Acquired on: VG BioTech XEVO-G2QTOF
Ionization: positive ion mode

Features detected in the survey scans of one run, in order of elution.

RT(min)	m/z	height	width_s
6.04	527.204	2.2e2	6
6.04	379.336	2.1e2	3
6.04	645.405	1.3e2	8
6.04	239.162	1.1e2	8
6.05	211.131	1.8e2	4
6.05	303.068	1.7e2	6
6.05	449.096	1.5e2	9
6.05	286.594	1.4e2	4
6.05	169.975	1.2e2	8
6.06	324.079	1.2e2	3
6.07	154.990	1.6e2	2
6.07	139.989	1.1e2	4
6.07	563.184	3.3e2	2
6.07	777.372	1.6e2	4
6.07	628.267	1.4e2	3
6.07	495.196	1.1e2	2
6.08	139.111	1.2e2	11
6.09	511.196	2.4e2	2
6.09	513.216	1.7e2	3
6.09	503.210	1.5e2	2
6.09	211.136	1.3e2	4
6.09	128.954	1.2e2	5
6.09	171.993	1.8e2	2
6.10	239.168	1.3e2	2
6.10	634.291	1.2e2	2
6.10	171.988	1.2e2	2
6.10	777.356	1.1e2	3
6.10	158.004	1.1e2	2
6.10	389.189	2.9e2	2
6.10	441.303	2.2e2	3
6.10	186.956	2.1e2	1
6.10	547.194	1.5e2	4
6.11	483.211	3.0e2	5
6.11	581.199	2.1e2	2
6.11	495.205	1.6e2	2
6.11	90.506	1.4e2	5
6.11	624.213	2.9e2	1
6.11	110.019	3.0e2	7
6.11	624.191	2.8e2	4
6.11	610.188	1.5e2	2
6.11	547.206	1.3e2	2
6.11	564.201	1.1e2	2
6.12	130.966	2.4e2	17
6.12	521.195	1.7e2	1
6.12	265.175	1.2e2	1
6.12	139.988	1.4e2	2
6.12	484.207	1.1e2	2
6.12	130.008	1.2e2	1
6.13	184.984	1.6e2	5
6.13	149.930	1.5e2	2
6.13	195.993	1.2e2	1
6.13	628.258	1.2e2	4
6.13	223.168	1.1e2	2
6.13	163.038	3.2e2	2
6.13	532.257	2.4e2	1
6.13	540.218	1.4e2	3
6.13	777.374	1.3e2	2
6.13	483.194	1.6e2	1
6.13	389.185	1.4e2	3
6.13	491.180	1.3e2	2
6.13	213.141	1.2e2	1
6.13	389.688	1.2e2	2
6.14	169.978	1.9e2	8
6.14	191.165	1.7e2	1
6.14	199.989	1.2e2	2
6.14	560.288	2.8e2	6
6.14	197.154	2.2e2	1
6.14	147.929	1.2e2	4
6.14	527.194	1.1e2	1
6.14	169.119	1.1e2	2
6.14	171.991	2.1e2	2
6.14	510.172	1.2e2	2
6.14	171.136	1.1e2	6
6.14	111.521	2.0e2	1
6.14	295.228	1.7e2	3
6.14	229.119	1.6e2	1
6.14	1082.605	1.6e2	1
6.14	213.149	1.5e2	2
6.14	622.187	1.4e2	3
6.15	498.208	1.4e2	1
6.15	560.270	1.3e2	5
6.15	610.156	1.2e2	3
6.15	510.182	1.1e2	3
6.15	141.984	1.0e2	4
6.15	661.395	1.0e2	1
6.15	400.355	3.0e2	4
6.15	498.229	2.5e2	4
6.15	634.295	2.3e2	1
6.15	624.205	2.2e2	3
6.15	128.950	1.8e2	3
6.15	90.504	1.6e2	1
6.15	1082.593	1.3e2	5
6.15	188.958	1.9e2	6
6.15	224.163	1.8e2	2
6.15	616.294	1.3e2	4
6.16	533.257	2.9e2	3
6.16	623.179	1.4e2	4
6.18	527.185	1.6e2	3
6.19	516.231	1.6e2	5
6.19	501.259	1.3e2	2
6.20	467.243	3.8e2	4
6.20	441.311	1.8e2	2
6.20	689.339	1.6e2	4
6.20	186.982	1.2e2	3
6.20	493.187	4.1e2	2
6.20	521.192	3.9e2	6
6.20	546.233	2.4e2	4
6.20	515.244	2.2e2	4
6.20	186.955	2.2e2	5
6.21	639.170	3.1e2	2
6.21	528.296	2.9e2	3
6.21	441.301	2.7e2	5
6.21	500.253	2.1e2	2
6.21	542.203	1.6e2	1
6.21	153.124	1.2e2	2
6.21	541.223	1.2e2	2
6.21	453.268	1.2e2	3
6.21	568.162	1.1e2	3
6.21	190.959	1.1e2	2
6.21	500.271	2.8e2	3
6.21	441.293	2.5e2	3
6.21	494.198	1.6e2	2
6.21	483.194	1.5e2	2
6.21	500.267	2.8e2	2
6.21	559.223	2.2e2	1
6.21	512.189	2.0e2	1
6.21	689.369	1.9e2	3
6.21	537.243	1.4e2	1
6.21	671.357	1.4e2	3
6.21	616.281	1.2e2	2
6.21	537.215	1.1e2	1
6.22	158.002	1.9e2	6
6.22	620.319	1.4e2	2
6.22	521.208	1.4e2	3
6.22	509.179	1.3e2	3
6.23	1083.027	1.9e2	2
6.23	616.294	1.7e2	2
6.23	542.219	1.2e2	2
6.23	169.977	2.8e2	2
6.24	171.144	1.7e2	6
6.24	712.193	1.2e2	3
6.24	186.956	1.6e2	3
6.25	133.100	1.1e2	1
6.25	449.108	3.0e2	4
6.25	639.190	1.3e2	2
6.26	542.210	1.6e2	1
6.26	171.150	1.2e2	3
6.26	128.951	1.7e2	2
6.26	182.985	1.2e2	1
6.26	102.035	1.0e2	11
6.26	527.190	1.0e2	3
6.27	153.127	2.0e2	2
6.27	154.990	1.8e2	2
6.27	130.051	1.2e2	2
6.27	171.995	1.2e2	2
6.27	90.506	1.8e2	2
6.27	355.106	1.4e2	2
6.27	483.206	1.2e2	2
6.27	602.268	1.1e2	2
6.27	595.186	1.1e2	1
6.27	147.932	1.2e2	4
6.28	565.206	2.2e2	3
6.28	483.239	1.9e2	2
6.28	623.198	1.9e2	5
6.28	609.163	1.7e2	2
6.29	393.667	1.6e2	5
6.30	441.301	2.0e2	5
6.30	463.209	1.6e2	8
6.30	745.330	1.5e2	4
6.30	190.958	1.4e2	9
6.31	405.270	2.4e2	6
6.32	139.988	1.8e2	10
6.32	303.559	1.8e2	4
6.32	1071.432	1.5e2	4
6.32	463.219	1.4e2	6
6.32	304.563	1.3e2	4
6.32	147.929	1.2e2	5
6.35	1070.372	2.9e2	5
6.35	570.238	2.5e2	4
6.35	523.200	2.2e2	4
6.35	224.161	1.8e2	6
6.35	689.350	1.5e2	7
6.35	148.061	1.3e2	4
6.35	149.930	1.2e2	6
6.36	224.171	1.4e2	6
6.36	163.042	1.7e2	5
6.36	567.144	1.6e2	4
6.36	130.969	1.3e2	4
6.37	131.533	1.4e2	2
6.37	109.099	1.2e2	2
6.37	449.100	2.2e2	3
6.37	544.283	1.2e2	2
6.38	516.269	2.0e2	1
6.38	185.152	1.5e2	2
6.38	547.197	1.3e2	2
6.38	511.199	3.9e2	2
6.38	634.309	1.4e2	7
6.39	516.252	3.4e2	1
6.39	483.202	1.2e2	7
6.39	499.232	3.9e2	2
6.39	293.211	2.7e2	3
6.39	449.109	1.9e2	2
6.39	130.009	1.2e2	7
6.39	112.521	1.1e2	1
6.39	110.022	1.8e2	2
6.39	183.136	1.5e2	5
6.39	483.221	1.5e2	2
6.39	157.998	1.1e2	1
6.40	481.222	3.1e2	4
6.40	459.308	2.7e2	3
6.40	224.156	1.8e2	1
6.40	512.199	1.5e2	2
6.40	530.208	1.4e2	2
6.40	155.107	1.2e2	2
6.40	153.127	2.6e2	5
6.40	130.966	2.5e2	1
6.40	128.951	1.8e2	2
6.40	113.017	2.5e2	1
6.40	499.239	1.9e2	2
6.40	209.153	1.4e2	1
6.40	154.989	1.3e2	3
6.40	465.220	1.2e2	2
6.40	531.210	1.2e2	1
6.41	171.991	1.4e2	3
6.41	297.629	1.3e2	2
6.41	188.953	1.1e2	2
6.41	158.004	1.8e2	1
6.41	186.980	1.8e2	1
6.41	156.989	1.4e2	2
6.41	171.146	1.2e2	1
6.41	511.195	4.1e2	1
6.41	537.200	2.5e2	2
6.42	515.225	3.1e2	1
6.42	293.207	2.0e2	1
6.42	532.255	1.8e2	2
6.42	133.101	1.4e2	1
6.42	710.249	1.2e2	1
6.42	673.277	1.0e2	2
6.42	481.209	2.0e2	2
6.42	188.959	1.9e2	3
6.42	147.929	1.6e2	1
6.42	654.272	1.2e2	1
6.42	223.168	1.2e2	5
6.42	634.288	1.1e2	1
6.42	672.284	2.8e2	3
6.42	566.206	2.1e2	7
6.43	594.255	3.0e2	1
6.43	742.375	1.7e2	2
6.43	675.240	1.6e2	1
6.43	307.165	1.4e2	2
6.44	711.243	1.2e2	2
6.44	591.209	2.1e2	2
6.44	112.518	1.2e2	6
6.44	223.988	1.1e2	3
6.45	536.251	3.8e2	4
6.45	509.192	2.0e2	5
6.45	190.956	1.2e2	7
6.46	517.225	2.6e2	6
6.46	163.034	2.2e2	4
6.46	171.142	1.9e2	4
6.46	505.228	1.6e2	4
6.46	158.002	1.6e2	6
6.46	527.190	1.5e2	8
6.46	547.196	1.4e2	5
6.47	530.181	2.5e2	5
6.47	517.216	1.5e2	6
6.47	426.307	1.5e2	4
6.48	541.203	2.7e2	4
6.48	444.323	2.0e2	5
6.48	169.977	1.7e2	5
6.48	127.039	1.2e2	4
6.48	542.213	1.2e2	3
6.51	541.216	2.9e2	5
6.51	355.102	2.1e2	4
6.51	246.156	1.7e2	3
6.51	185.156	1.3e2	5
6.51	182.960	1.3e2	5
6.51	291.643	1.2e2	3
6.52	171.136	1.6e2	4
6.52	111.518	1.3e2	4
6.52	128.947	1.2e2	7
6.52	295.230	1.1e2	5
6.52	171.996	1.1e2	4
6.52	710.380	2.8e2	1
6.52	291.649	2.2e2	1
6.52	437.268	1.9e2	3
6.52	663.403	1.2e2	2
6.52	279.651	1.7e2	2
6.52	183.138	1.5e2	1
6.52	470.298	1.4e2	2
6.52	164.041	1.3e2	1
6.53	190.956	1.3e2	2
6.53	530.198	1.9e2	1
6.53	223.984	1.4e2	2
6.53	139.991	1.3e2	2
6.53	102.035	1.2e2	2
6.53	142.120	1.1e2	1
6.53	130.049	1.8e2	3
6.53	241.180	1.2e2	2
6.53	566.198	1.2e2	2
6.53	139.983	1.1e2	2
6.54	169.979	2.4e2	4
6.54	128.951	1.7e2	4
6.54	90.506	2.0e2	8
6.54	186.956	2.0e2	1
6.54	89.507	1.1e2	1
6.55	153.128	3.8e2	1
6.55	620.313	1.4e2	4
6.55	223.172	1.1e2	2
6.55	167.144	1.8e2	1
6.55	425.297	1.8e2	1
6.55	355.103	1.7e2	9
6.55	112.517	1.5e2	2
6.55	111.525	1.3e2	1
6.55	197.154	1.1e2	1
6.55	163.039	3.5e2	3
6.55	111.521	2.4e2	6
6.55	618.297	1.9e2	1
6.55	149.930	1.7e2	2
6.55	171.142	1.4e2	2
6.55	135.114	1.3e2	1
6.55	620.334	2.0e2	5
6.55	154.992	1.1e2	2
6.56	253.182	1.8e2	1
6.56	139.112	1.8e2	2
6.56	90.502	1.3e2	4
6.56	184.986	2.3e2	5
6.56	171.990	1.2e2	7
6.57	224.164	1.7e2	9
6.57	188.960	1.3e2	7
6.59	512.211	3.2e2	7
6.60	618.308	2.4e2	4
6.60	449.110	1.8e2	8
6.60	190.953	1.1e2	8
6.61	325.091	3.9e2	6
6.61	334.087	3.7e2	7
6.61	569.223	3.3e2	5
6.61	547.150	2.5e2	6
6.61	303.582	2.5e2	5
6.61	324.090	2.3e2	6
6.61	332.085	1.8e2	7
6.61	551.169	1.6e2	7
6.61	546.164	1.2e2	5
6.61	431.173	1.1e2	7
6.61	431.190	1.1e2	7
6.63	551.148	2.7e2	5
6.63	332.092	1.7e2	6
6.63	326.583	1.2e2	6
6.63	312.575	1.2e2	8
6.67	502.289	4.1e2	3
6.67	536.230	3.3e2	5
6.67	130.052	1.2e2	6
6.68	553.244	2.7e2	7
6.68	836.438	1.7e2	6
6.68	523.200	1.3e2	7
6.68	184.982	1.7e2	9
6.68	188.956	1.5e2	2
6.69	158.001	1.4e2	9
6.69	156.989	1.1e2	8
6.70	130.965	1.8e2	6
6.70	494.172	1.7e2	2
6.70	148.060	1.2e2	6
6.70	192.138	2.2e2	1
6.71	333.079	1.4e2	2
6.72	547.212	1.5e2	2
6.73	535.236	2.9e2	1
6.73	293.214	1.2e2	2
6.73	184.988	2.3e2	2
6.73	171.147	1.9e2	1
6.73	559.262	1.3e2	1
6.73	529.196	1.3e2	2
6.73	163.040	3.7e2	3
6.73	586.280	2.0e2	2
6.73	186.956	1.6e2	4
6.73	547.201	1.1e2	2
6.74	541.219	3.3e2	2
6.74	503.213	2.3e2	5
6.74	223.168	1.1e2	2
6.74	111.519	1.8e2	4
6.74	558.275	1.3e2	2
6.74	616.303	1.2e2	1
6.74	102.035	1.0e2	4
6.75	293.210	1.7e2	4
6.75	547.185	1.2e2	1
6.75	90.507	2.3e2	3
6.75	578.187	1.5e2	4
6.75	586.290	2.7e2	2
6.75	523.221	2.2e2	1
6.75	130.050	1.7e2	1
6.75	156.992	1.5e2	2
6.75	595.253	1.1e2	2
6.76	224.161	1.7e2	2
6.76	110.019	2.6e2	2
6.76	199.176	1.9e2	2
6.76	558.236	1.6e2	1
6.76	112.517	1.4e2	1
6.76	113.018	1.3e2	6
6.76	524.231	1.1e2	2
6.76	184.985	2.4e2	8
6.76	153.124	1.9e2	1
